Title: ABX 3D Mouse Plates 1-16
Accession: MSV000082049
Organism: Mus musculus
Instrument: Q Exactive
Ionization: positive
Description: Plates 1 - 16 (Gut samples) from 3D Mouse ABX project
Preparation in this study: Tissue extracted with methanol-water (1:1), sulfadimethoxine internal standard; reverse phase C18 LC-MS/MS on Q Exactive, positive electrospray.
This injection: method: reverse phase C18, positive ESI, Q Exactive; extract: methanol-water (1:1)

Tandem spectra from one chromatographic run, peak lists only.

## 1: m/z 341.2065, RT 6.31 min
62.9822 | 22
80.0998 | 4
323.1964 | 24
324.1882 | 5
341.2071 | 100

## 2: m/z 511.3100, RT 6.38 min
60.0341 | 5
86.0965 | 7
104.1071 | 13
175.9447 | 6
184.0732 | 12
201.9168 | 7
283.7662 | 6
291.2949 | 7
511.3173 | 100

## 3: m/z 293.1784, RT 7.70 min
56.9653 | 15
74.9854 | 14
81.0701 | 14
95.0857 | 36
181.0992 | 16
188.0153 | 23
293.1779 | 100

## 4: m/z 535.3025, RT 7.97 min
56.9139 | 5
57.0340 | 7
59.0495 | 13
85.0961 | 6
172.8557 | 6
189.9872 | 7
244.9207 | 8
483.8243 | 9
535.3041 | 100
